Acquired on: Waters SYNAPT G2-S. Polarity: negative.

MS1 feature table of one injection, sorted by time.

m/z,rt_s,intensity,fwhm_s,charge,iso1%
440.287,720,5.5e2,8,-,-
883.527,720,5.0e2,6,1,87
670.398,720,4.4e2,7,-,-
919.699,720,4.1e2,11,-,-
142.925,721,2.1e3,12,-,-
337.205,721,1.2e3,24,1,15
355.321,721,1.2e3,6,-,-
159.940,721,9.2e2,11,-,-
353.200,721,7.2e2,24,-,-
475.287,721,5.2e2,17,-,-
647.419,721,4.9e2,5,-,-
143.924,721,4.8e2,15,-,-
277.147,721,4.5e2,26,-,-
161.936,721,4.2e2,11,-,-
379.179,722,2.6e3,4,1,26
585.484,722,2.3e3,4,1,34
499.362,722,1.8e3,4,1,30
199.851,722,1.7e3,7,-,-
176.896,722,1.5e3,8,-,-
195.906,722,1.5e3,10,-,-
297.243,722,1.3e3,6,-,-
214.859,722,1.2e3,8,-,-
177.903,722,9.0e2,8,-,-
351.220,722,8.8e2,9,-,-
646.408,722,8.8e2,7,-,-
526.288,722,8.2e2,11,-,-
325.275,722,7.7e2,6,-,-
463.288,722,6.8e2,13,1,37
791.529,722,6.7e2,10,1,49
316.890,722,6.7e2,6,-,-
660.384,722,6.3e2,5,-,-
422.226,722,6.2e2,4,-,-
282.843,722,6.1e2,5,-,-
218.853,722,6.0e2,15,-,-
590.345,722,5.9e2,5,-,-
281.787,722,5.3e2,5,-,-
356.325,722,4.8e2,4,-,-
282.029,722,4.3e2,27,-,-
397.367,722,4.3e2,7,-,-
114.934,723,1.4e3,28,-,-
309.174,723,1.2e3,9,-,-
223.028,723,1.1e3,9,-,-
196.905,723,8.7e2,8,-,-
192.912,723,5.4e2,7,-,-
283.110,725,5.0e2,38,-,-
341.003,725,4.2e2,25,-,-
134.895,726,3.2e3,28,-,-
136.892,726,1.2e3,28,-,-
397.331,726,6.5e2,7,-,-
405.194,728,1.2e3,3,-,-
529.278,729,3.7e3,17,1,35
605.366,729,1.6e3,9,1,60
637.516,729,1.3e3,4,-,-
89.024,729,1.2e3,5,-,-
860.414,729,1.2e3,14,-,-
627.496,729,1.0e3,8,1,47
485.344,729,5.7e2,5,-,-
395.241,730,3.7e3,4,-,-
796.510,730,1.5e3,11,1,47
371.280,730,1.4e3,5,-,-
297.243,730,1.3e3,11,1,27
538.422,730,1.2e3,4,-,-
498.261,730,9.8e2,13,1,42
321.209,730,7.3e2,13,-,-
611.499,730,6.1e2,5,-,-
213.015,730,5.5e2,18,-,-
828.499,730,5.4e2,5,-,-
556.299,730,5.3e2,11,-,-
481.300,730,5.3e2,12,-,-
876.495,730,5.1e2,25,1,83
809.549,730,4.9e2,7,-,-
618.376,730,4.9e2,6,-,-
365.197,730,4.5e2,12,-,-
367.215,730,4.4e2,11,-,-
461.362,730,4.2e2,6,-,-
673.353,730,4.1e2,8,-,-
723.474,730,4.0e2,4,-,-
303.233,731,2.4e3,11,1,28
734.474,731,2.2e3,11,1,48
896.526,731,2.2e3,8,1,47
599.318,731,1.7e3,10,1,40
782.472,731,1.4e3,22,1,58
800.539,731,6.1e2,14,-,-
387.218,731,5.9e2,10,-,-
590.345,731,5.8e2,12,1,53
339.183,731,5.7e2,15,-,-
578.345,731,5.2e2,15,-,-
834.522,731,5.1e2,7,-,-
451.252,731,4.3e2,4,-,-
404.208,731,4.3e2,13,-,-
457.315,731,4.2e2,9,-,-
911.679,731,4.0e2,14,-,-
526.292,732,3.2e3,11,1,32
279.233,732,2.7e3,10,1,23
839.528,732,2.6e3,6,1,66
323.220,732,2.4e3,9,1,22
552.272,732,2.2e3,11,1,37
165.979,732,2.2e3,9,-,-
480.308,732,2.0e3,11,1,26
351.326,732,1.8e3,6,-,-
405.300,732,1.4e3,4,-,-
604.360,732,1.3e3,9,-,-
828.478,732,1.3e3,10,1,70
369.337,732,8.8e2,6,-,-
902.512,732,7.4e2,9,1,49
223.029,732,7.4e2,11,-,-
630.377,732,7.2e2,9,-,-
868.530,732,7.0e2,12,1,61
798.523,732,6.9e2,6,-,-
514.280,732,6.7e2,8,-,-
814.521,732,6.6e2,9,-,-
687.332,732,6.4e2,7,-,-
373.202,732,5.9e2,10,-,-
805.510,732,5.8e2,10,-,-
620.356,732,5.8e2,16,-,-
178.051,732,5.4e2,10,-,-
856.522,732,5.4e2,9,-,-
669.396,732,5.1e2,5,-,-
656.392,732,5.0e2,8,-,-
752.484,732,5.0e2,11,-,-
343.227,732,5.0e2,12,-,-
670.393,732,4.8e2,6,-,-
830.512,732,4.5e2,11,-,-
700.417,732,4.4e2,8,-,-
124.007,732,4.4e2,14,-,-
536.297,732,4.3e2,11,-,-
532.343,732,4.1e2,6,-,-
471.331,732,4.0e2,10,-,-
483.277,733,4.2e3,9,1,29
778.565,733,3.6e3,6,1,45
395.220,733,1.6e3,7,-,-
476.277,733,1.5e3,12,1,23
786.504,733,1.3e3,12,1,49
754.500,733,1.1e3,10,-,-
806.529,733,1.1e3,12,1,45
452.277,733,9.7e2,12,1,39
283.244,733,8.2e2,10,-,-
795.555,733,7.8e2,5,-,-
295.158,733,7.0e2,30,-,-
788.515,733,6.8e2,11,-,-
873.702,733,6.4e2,11,-,-
690.432,733,6.4e2,10,1,57
874.702,733,6.2e2,8,-,-
746.495,733,5.7e2,11,-,-
315.182,733,5.3e2,6,-,-
621.364,733,5.2e2,10,-,-
892.533,733,5.2e2,9,-,-
936.558,733,4.9e2,10,-,-
516.271,733,4.8e2,11,-,-
409.255,733,4.7e2,6,-,-
834.494,733,4.3e2,10,-,-
824.536,733,4.2e2,8,-,-
568.265,733,4.2e2,11,-,-
846.516,733,4.1e2,10,-,-
369.173,734,3.1e3,5,-,-
325.311,734,3.0e3,7,1,22
794.458,734,2.0e3,8,1,46
459.325,734,1.3e3,6,-,-
554.287,734,1.2e3,11,1,38
209.080,734,1.1e3,9,-,-
808.544,734,9.7e2,8,-,-
919.707,734,9.4e2,10,1,77
662.328,734,9.2e2,11,1,37
822.527,734,8.8e2,10,-,-
294.182,734,7.0e2,11,-,-
830.497,734,6.9e2,9,1,60
478.291,734,6.8e2,12,-,-
856.500,734,6.7e2,7,-,-
301.217,734,6.7e2,11,-,-
467.318,734,6.6e2,12,-,-
425.237,734,6.6e2,8,-,-
909.677,734,6.6e2,8,1,78
501.317,734,6.1e2,3,-,-
351.250,734,6.1e2,10,-,-
367.358,734,6.1e2,9,-,-
808.481,734,6.0e2,7,-,-
347.221,734,5.9e2,8,-,-
479.319,734,5.9e2,11,-,-
242.176,734,5.7e2,11,-,-
371.220,734,5.3e2,6,-,-
151.027,734,5.0e2,10,-,-
504.271,734,4.9e2,12,-,-
844.495,734,4.8e2,13,-,-
393.299,734,4.4e2,4,-,-
166.062,734,4.1e2,10,-,-
577.373,735,3.9e3,6,1,33
528.273,735,3.5e3,13,-,-
842.551,735,2.7e3,12,1,49
922.541,735,2.6e3,9,1,50
772.474,735,2.3e3,11,1,51
950.573,735,1.4e3,12,1,56
804.516,735,1.3e3,12,1,55
686.328,735,1.2e3,11,-,-
528.308,735,1.1e3,11,-,-
502.286,735,9.9e2,11,-,-
422.364,735,5.5e2,10,-,-
425.363,735,5.2e2,6,-,-
564.401,735,5.1e2,7,-,-
505.335,735,5.1e2,31,-,-
784.490,735,4.7e2,6,1,64
